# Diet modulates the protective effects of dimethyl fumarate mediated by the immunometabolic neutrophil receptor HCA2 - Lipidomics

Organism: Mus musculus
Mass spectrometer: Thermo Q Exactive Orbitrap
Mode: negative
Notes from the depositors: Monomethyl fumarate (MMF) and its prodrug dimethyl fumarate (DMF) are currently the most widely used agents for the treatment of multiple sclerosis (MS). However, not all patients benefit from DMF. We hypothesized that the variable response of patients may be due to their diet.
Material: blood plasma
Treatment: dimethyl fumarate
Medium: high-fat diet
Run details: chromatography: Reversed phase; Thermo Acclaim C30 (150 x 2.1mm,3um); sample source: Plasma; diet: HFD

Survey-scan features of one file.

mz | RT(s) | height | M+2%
457.084 | 252 | 1.1e5 | -
620.394 | 252 | 1.0e5 | -
443.315 | 252 | 1.0e5 | -
797.114 | 252 | 9.4e4 | -
560.374 | 252 | 8.2e4 | -
977.292 | 252 | 6.9e4 | -
539.373 | 252 | 6.4e4 | -
963.587 | 252 | 5.5e4 | -
884.341 | 252 | 4.8e4 | -
966.261 | 252 | 4.6e4 | -
441.204 | 254 | 3.2e5 | -
445.333 | 254 | 2.3e5 | -
655.162 | 254 | 2.0e5 | -
1044.277 | 254 | 9.0e4 | -
396.219 | 256 | 6.7e5 | -
754.078 | 256 | 9.3e4 | -
313.079 | 256 | 7.7e4 | -
539.433 | 256 | 7.1e4 | -
645.132 | 256 | 4.2e4 | -
605.240 | 258 | 2.7e5 | -
859.540 | 258 | 1.8e5 | 18
627.222 | 258 | 1.4e5 | -
467.315 | 258 | 9.8e4 | -
552.369 | 258 | 9.3e4 | -
649.205 | 258 | 9.3e4 | -
673.229 | 258 | 5.0e4 | -
589.449 | 260 | 2.5e5 | -
329.249 | 260 | 2.3e5 | -
492.347 | 260 | 9.6e4 | -
611.432 | 260 | 6.3e4 | -
397.237 | 260 | 5.6e4 | -
522.322 | 261 | 1.6e5 | -
325.276 | 261 | 4.3e4 | -
537.418 | 263 | 5.7e5 | -
481.300 | 263 | 4.0e5 | 6
650.368 | 263 | 3.5e5 | 7
786.343 | 263 | 1.7e5 | 11
491.324 | 263 | 1.6e5 | -
922.319 | 263 | 1.2e5 | 11
507.349 | 263 | 1.2e5 | -
854.331 | 263 | 1.2e5 | -
535.350 | 263 | 8.2e4 | -
990.307 | 263 | 8.1e4 | 15
1058.294 | 263 | 6.9e4 | -
565.450 | 263 | 5.1e4 | -
690.361 | 263 | 4.4e4 | -
353.271 | 263 | 3.8e4 | -
467.375 | 265 | 6.7e5 | 6
494.363 | 265 | 6.6e5 | 4
554.385 | 265 | 5.8e5 | 6
489.358 | 265 | 2.8e5 | -
718.356 | 265 | 2.5e5 | 6
463.290 | 265 | 2.5e5 | -
297.281 | 265 | 2.0e5 | -
559.400 | 265 | 1.7e5 | -
981.133 | 265 | 1.6e5 | 39
433.334 | 265 | 9.5e4 | -
532.304 | 265 | 7.1e4 | -
998.123 | 265 | 6.5e4 | -
622.373 | 265 | 6.0e4 | -
389.344 | 265 | 5.3e4 | -
485.070 | 265 | 4.8e4 | -
651.343 | 265 | 3.9e4 | -
727.136 | 267 | 7.2e4 | 53
754.156 | 267 | 6.1e4 | -
737.165 | 267 | 5.0e4 | -
297.048 | 267 | 4.5e4 | -
523.345 | 269 | 1.7e5 | -
494.327 | 269 | 8.0e4 | -
466.332 | 271 | 3.8e5 | -
776.518 | 271 | 9.6e4 | 14
722.465 | 271 | 7.0e4 | -
299.260 | 271 | 4.8e4 | -
455.316 | 271 | 4.2e4 | -
447.350 | 272 | 3.0e5 | -
469.332 | 272 | 1.4e5 | -
511.348 | 272 | 8.6e4 | -
369.339 | 272 | 4.0e4 | -
591.465 | 274 | 3.1e5 | -
613.448 | 274 | 9.9e4 | -
423.329 | 276 | 1.5e5 | -
569.304 | 276 | 6.4e4 | -
452.280 | 276 | 5.9e4 | -
670.449 | 276 | 4.9e4 | -
427.359 | 278 | 6.8e4 | -
449.400 | 278 | 4.2e4 | -
616.467 | 279 | 6.1e4 | -
562.284 | 279 | 5.9e4 | -
703.508 | 279 | 4.8e4 | -
613.282 | 279 | 4.1e4 | -
655.424 | 281 | 4.0e5 | 10
463.290 | 281 | 3.1e5 | -
1165.688 | 281 | 1.8e5 | -
323.221 | 281 | 1.5e5 | -
545.294 | 281 | 1.3e5 | -
493.392 | 281 | 1.2e5 | -
656.888 | 281 | 1.1e5 | -
340.212 | 281 | 9.3e4 | -
435.349 | 281 | 8.2e4 | -
696.464 | 281 | 6.9e4 | -
331.265 | 281 | 6.8e4 | -
485.339 | 281 | 6.5e4 | -
585.349 | 281 | 5.5e4 | -
578.871 | 281 | 5.3e4 | -
470.334 | 281 | 4.8e4 | -
724.876 | 281 | 4.5e4 | -
681.270 | 281 | 4.3e4 | -
478.295 | 281 | 4.3e4 | -
531.278 | 281 | 3.9e4 | -
355.159 | 284 | 6.4e5 | -
471.347 | 284 | 4.0e5 | -
520.912 | 284 | 2.9e5 | -
588.900 | 284 | 2.7e5 | -
431.354 | 284 | 1.4e5 | -
563.433 | 284 | 1.3e5 | -
602.915 | 284 | 1.2e5 | -
475.329 | 284 | 1.1e5 | -
967.574 | 284 | 1.1e5 | 45
255.234 | 284 | 1.1e5 | -
931.597 | 284 | 1.0e5 | -
452.924 | 284 | 9.9e4 | -
871.576 | 284 | 9.7e4 | -
534.928 | 284 | 9.6e4 | -
994.595 | 284 | 8.9e4 | -
519.407 | 284 | 8.3e4 | -
515.374 | 284 | 7.6e4 | -
751.922 | 284 | 7.0e4 | -
683.935 | 284 | 6.8e4 | -
423.349 | 284 | 5.8e4 | -
670.903 | 284 | 5.7e4 | -
539.335 | 284 | 5.5e4 | -
675.310 | 284 | 5.1e4 | -
607.323 | 284 | 5.1e4 | -
466.940 | 284 | 4.7e4 | -
510.883 | 284 | 4.6e4 | -
977.604 | 284 | 4.6e4 | -
409.312 | 284 | 4.4e4 | -
687.340 | 284 | 4.3e4 | -
604.874 | 284 | 4.2e4 | -
646.859 | 284 | 4.2e4 | -
311.202 | 284 | 4.1e4 | -
819.910 | 284 | 3.8e4 | -
515.331 | 286 | 1.8e5 | -
692.434 | 286 | 8.5e4 | -
559.472 | 286 | 5.9e4 | -
509.330 | 286 | 4.4e4 | -
403.359 | 286 | 4.3e4 | -
933.575 | 286 | 4.1e4 | -
473.284 | 286 | 4.1e4 | -
281.249 | 288 | 5.3e5 | -
381.175 | 288 | 3.4e5 | -
473.365 | 288 | 3.1e5 | -
293.177 | 288 | 2.8e5 | -
361.164 | 288 | 2.8e5 | -
441.089 | 288 | 2.6e5 | -
349.237 | 288 | 2.5e5 | -
585.488 | 288 | 1.5e5 | -
663.430 | 288 | 1.5e5 | -
495.347 | 288 | 1.4e5 | -
459.328 | 288 | 1.2e5 | -
689.176 | 288 | 1.0e5 | -
993.415 | 288 | 9.9e4 | -
757.163 | 288 | 9.5e4 | -
547.959 | 288 | 9.1e4 | -
411.207 | 288 | 9.1e4 | -
665.358 | 288 | 8.6e4 | -
709.433 | 288 | 8.5e4 | -
718.449 | 288 | 8.3e4 | -
947.593 | 288 | 8.3e4 | -
825.151 | 288 | 8.2e4 | -
615.947 | 288 | 8.1e4 | -
495.407 | 288 | 7.9e4 | -
721.464 | 288 | 7.7e4 | -
925.428 | 288 | 7.2e4 | -
857.439 | 288 | 6.9e4 | -
1213.656 | 288 | 6.7e4 | -
553.200 | 288 | 6.4e4 | -
621.188 | 288 | 6.1e4 | -
1297.652 | 288 | 5.9e4 | -
1061.403 | 288 | 5.6e4 | -
1229.664 | 288 | 5.3e4 | -
915.528 | 288 | 5.3e4 | -
1161.679 | 288 | 5.2e4 | -
665.431 | 288 | 5.1e4 | -
437.311 | 288 | 4.7e4 | -
622.411 | 290 | 2.7e5 | -
664.384 | 290 | 2.5e5 | -
562.390 | 290 | 2.4e5 | -
732.371 | 290 | 2.2e5 | 7
800.360 | 290 | 1.6e5 | -
366.227 | 290 | 1.4e5 | -
868.347 | 290 | 1.3e5 | -
929.582 | 290 | 1.2e5 | -
936.336 | 290 | 1.2e5 | -
378.154 | 290 | 1.0e5 | -
311.296 | 290 | 8.9e4 | -
1004.322 | 290 | 8.5e4 | -
729.181 | 290 | 7.7e4 | 43
440.081 | 290 | 6.1e4 | -
789.452 | 290 | 5.7e4 | -
